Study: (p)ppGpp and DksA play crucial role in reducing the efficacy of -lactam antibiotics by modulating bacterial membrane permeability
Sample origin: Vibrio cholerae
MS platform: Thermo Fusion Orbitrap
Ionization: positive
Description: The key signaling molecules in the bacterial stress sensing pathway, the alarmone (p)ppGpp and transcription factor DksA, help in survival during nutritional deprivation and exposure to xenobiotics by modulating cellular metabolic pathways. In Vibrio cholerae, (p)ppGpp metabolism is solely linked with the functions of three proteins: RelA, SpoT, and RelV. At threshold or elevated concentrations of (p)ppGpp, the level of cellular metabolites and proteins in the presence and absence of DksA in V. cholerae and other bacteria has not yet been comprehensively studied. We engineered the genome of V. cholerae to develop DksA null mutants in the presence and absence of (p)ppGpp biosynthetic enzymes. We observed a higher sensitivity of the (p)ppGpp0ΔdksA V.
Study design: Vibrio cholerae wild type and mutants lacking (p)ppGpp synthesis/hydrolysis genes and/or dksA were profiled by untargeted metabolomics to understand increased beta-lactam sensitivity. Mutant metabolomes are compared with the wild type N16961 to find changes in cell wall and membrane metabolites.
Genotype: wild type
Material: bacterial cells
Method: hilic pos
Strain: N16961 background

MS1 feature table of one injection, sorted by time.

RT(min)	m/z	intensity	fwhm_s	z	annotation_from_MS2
6.07	300.0481	1.7e5	7	-
6.07	757.2652	1.4e5	9	1
6.07	148.0377	1.3e5	9	-
6.07	193.1183	1.0e5	7	-
6.07	168.1019	1.0e5	7	-
6.07	648.2725	9.6e4	7	-
6.09	148.0605	6.0e7	9	1	C5H9NO4 [M+H]+
6.09	130.0500	8.9e6	9	1
6.09	102.0551	1.5e6	9	1	C4H8NO2+
6.09	84.0446	1.5e6	9	1
6.09	186.0163	4.4e5	9	-
6.09	217.1183	4.2e5	7	-	C9H17N2O4+
6.09	273.1809	3.4e5	7	1	C13H25N2O4+
6.09	149.0576	2.1e5	9	-
6.09	194.1176	2.0e5	44	1	C11H16NO2+
6.09	174.0873	1.5e5	14	-
6.09	131.0340	1.2e5	9	-
6.09	212.8423	1.2e5	7	-
6.09	147.5828	1.0e5	7	-
6.09	148.5404	9.7e4	7	-
6.12	175.0715	3.1e6	7	1
6.12	381.0794	1.2e6	5	1
6.12	243.1088	3.3e5	9	1	C9H15N4O4+
6.12	584.0889	1.9e5	9	-	Uridine diphosphate glucose, C15H24N2O17P2 [M+NH4]+
6.12	213.0272	1.3e5	7	-
6.12	157.0609	1.1e5	9	-
6.12	605.0183	1.0e5	7	-
6.15	120.0657	1.0e6	11	1	C4H10NO3+
6.15	162.0762	8.3e5	7	1
6.15	332.0755	3.1e5	11	1
6.15	329.0746	1.6e5	5	-
6.15	144.0656	1.2e5	7	-	C6H10NO3+
6.15	162.1125	1.2e5	7	-	C7H16NO3+
6.15	360.1501	1.1e5	5	-
6.15	273.0484	1.1e5	5	-
6.15	74.0602	1.1e5	11	-
6.15	620.1002	1.1e5	11	-
6.18	348.0706	4.0e6	11	1
6.18	386.0262	4.8e5	11	1
6.18	291.1187	3.0e5	7	-
6.18	235.0925	1.7e5	7	-
6.18	370.0524	9.8e4	11	-
6.21	136.0619	1.4e6	14	1	C5H6N5+
6.21	217.1296	1.2e6	9	1
6.21	247.0938	6.3e5	18	1	C10H11N6O2+
6.21	146.0925	5.0e5	7	-	C5H12N3O2+
6.21	325.0432	4.1e5	11	1
6.21	173.0210	3.2e5	12	-
6.21	182.0924	2.4e5	7	-	C8H12N3O2+
6.21	248.9327	1.5e5	9	-
6.21	423.9822	1.1e5	11	-
6.24	275.1351	1.7e6	7	1	C10H19N4O5+
6.24	203.1026	4.1e5	7	-
6.24	245.1132	2.9e5	7	1
6.24	204.0866	1.4e5	11	1
6.24	166.0532	1.1e5	9	-
6.27	247.1290	2.0e6	7	1
6.27	233.1132	3.7e5	9	-
6.27	285.0847	1.3e5	7	-
6.30	147.0766	1.3e6	7	-	Glutamine, C5H10N2O3 [M+H]+
6.30	261.0371	8.4e5	9	1
6.30	278.0636	6.4e5	9	1	C6H17NO9P+
6.30	298.9929	5.9e5	11	1
6.30	104.0707	3.2e5	9	-	C4H10NO2+
6.30	336.9488	3.1e5	11	1
6.30	98.9843	2.2e5	12	-
6.30	283.0190	1.5e5	11	-
6.30	320.9749	1.3e5	11	-
6.30	180.0867	1.2e5	9	-
6.30	559.0227	1.0e5	7	-
6.33	189.1234	4.4e6	7	1
6.33	122.0813	2.1e6	7	1
6.33	324.0592	5.3e5	11	1
6.33	364.0653	4.9e5	11	1
6.33	133.0609	3.6e5	9	-
6.33	112.0506	1.8e5	11	-
6.33	362.0150	1.3e5	11	1
6.36	613.1593	1.4e5	7	1
6.36	381.0794	1.4e5	9	-
6.36	168.0768	1.3e5	9	-
6.36	402.0212	1.1e5	11	1
6.36	360.1501	1.0e5	9	-
6.36	175.1078	9.6e4	7	-
6.39	216.0632	4.7e5	7	-
6.39	176.1030	3.2e5	7	1	Citrulline, C6H13N3O3 [M+H]+
6.39	156.0768	3.1e5	9	1	histidine, C6H9N3O2 [M+H]+
6.39	254.0190	1.3e5	7	-
6.39	159.0765	1.1e5	7	-
6.39	214.0588	1.1e5	7	-
6.45	462.2194	3.0e5	7	1
6.48	174.8960	5.0e5	28	-
6.48	310.8287	2.5e5	18	-
6.48	294.8548	1.6e5	19	-
6.48	158.9220	1.2e5	28	-
6.48	391.1824	9.9e4	7	-
6.57	216.1708	7.1e6	9	1	C10H22N3O2+
6.62	186.1602	1.0e6	11	1	C9H20N3O+
6.62	212.8518	2.6e5	26	-
6.62	196.8779	1.5e5	35	-
6.68	106.0864	1.9e5	9	-
6.71	131.1180	2.7e7	9	1
6.71	114.0915	5.4e6	9	1	C6H12NO+
6.71	522.2029	5.7e5	9	1
6.71	543.1322	2.5e5	7	1
6.71	72.0810	2.0e5	10	-
6.71	132.1150	1.8e5	9	1
6.74	203.2230	3.0e5	21	1	Spermine, C10H26N4 [M+H]+
6.74	169.0738	1.5e5	9	-
6.77	117.1024	1.9e6	7	1	C5H13N2O+
6.77	100.0759	1.5e6	7	1	C5H10NO+
6.77	112.8958	2.4e5	18	-
6.77	94.9297	1.4e5	23	-
6.86	237.0904	1.4e5	7	-	C8H17N2O4S+
6.92	684.2557	3.8e5	9	1
6.92	705.1850	2.1e5	9	1
6.92	191.1026	2.1e5	9	1	2,6-diaminopimelic acid, C7H14N2O4 [M+H]+
6.92	122.0813	1.1e5	18	-
6.92	156.0768	1.1e5	14	-	histidine, C6H9N3O2 [M+H]+
6.92	667.2292	1.1e5	9	-
6.95	128.0707	1.1e5	9	-	C6H10NO2+
7.06	250.8078	1.3e5	12	-
7.06	476.7442	1.1e5	11	-
7.06	306.7743	1.0e5	12	-
7.09	313.2140	3.0e5	14	1
7.09	114.8928	2.1e5	12	-
7.09	299.1983	1.8e5	14	1
7.09	332.8169	1.8e5	9	-
7.09	276.8316	1.5e5	12	-
7.09	271.1306	1.0e5	14	1
7.12	136.9403	2.3e7	9	1
7.12	234.9173	2.0e7	7	1
7.12	332.8944	1.1e7	7	1
7.12	176.8754	1.0e7	9	1
7.12	94.9298	2.6e6	10	-
7.12	290.8837	2.2e6	7	1
7.12	430.8712	2.1e6	7	1
7.12	318.8786	1.8e6	7	1
7.12	220.9015	1.2e6	7	1
7.12	372.8293	1.2e6	7	1
7.12	122.9246	1.1e6	9	-
7.12	528.8481	8.2e5	7	-
7.12	112.8958	6.5e5	12	-
7.12	470.8063	5.9e5	7	-
7.12	316.9206	4.8e5	26	1
7.12	330.8188	4.7e5	9	-
7.12	96.9279	3.8e5	10	-
7.12	530.8459	3.6e5	7	-
7.12	238.9134	3.5e5	7	-
7.12	274.8523	3.4e5	9	-
7.12	416.8556	3.2e5	7	-
7.12	336.8905	3.2e5	7	-
7.12	628.8045	2.8e5	7	-
7.12	232.8418	2.7e5	12	-
7.12	192.9066	2.6e5	7	-
7.12	308.8497	2.5e5	7	-
7.12	530.8278	2.4e5	7	-
7.12	472.8044	2.3e5	7	-
7.12	334.8735	2.3e5	7	-
7.12	276.8680	2.1e5	7	-
7.12	374.8086	2.1e5	9	-
7.12	568.7833	2.1e5	7	-
7.12	472.7856	2.0e5	7	-
7.12	486.8376	1.9e5	7	-
7.12	514.8325	1.9e5	7	-
7.12	630.7837	1.8e5	7	-
7.12	414.8973	1.7e5	7	-
7.12	124.9227	1.7e5	9	-
7.12	358.8137	1.4e5	7	-
7.12	180.8715	1.4e5	10	-
7.12	418.8537	1.4e5	7	-
7.12	630.8025	1.4e5	7	-
7.12	140.9365	1.4e5	9	-
7.12	412.7645	1.3e5	9	-
7.12	348.7848	1.3e5	9	-
7.12	310.8473	1.3e5	7	-
7.12	532.8069	1.2e5	7	-
7.12	632.7630	1.2e5	7	-
7.12	474.7650	1.2e5	9	-
7.12	266.8392	1.1e5	9	-
7.12	428.7958	1.1e5	7	-
7.12	276.8505	1.1e5	9	-
7.12	138.9195	1.0e5	10	-
7.12	434.8673	1.0e5	7	-
7.12	456.7908	9.9e4	7	-
7.12	474.7836	9.7e4	7	-
7.15	314.7875	3.1e5	12	-
7.15	231.0994	1.2e5	14	-
7.15	316.7856	1.1e5	12	-
7.21	160.9015	1.6e6	7	-
7.21	218.9433	1.6e6	9	1
7.21	162.8995	2.3e5	5	-
7.24	202.9694	2.5e6	19	-
7.24	144.9276	2.1e6	7	-
7.24	242.9619	9.0e5	7	-
7.24	120.9664	6.2e5	7	-
7.24	300.9464	5.3e5	5	-
7.24	78.9558	3.5e5	7	-
7.24	266.9231	3.4e5	5	-
7.24	72.0809	2.4e5	9	-
7.24	382.9494	2.0e5	5	-
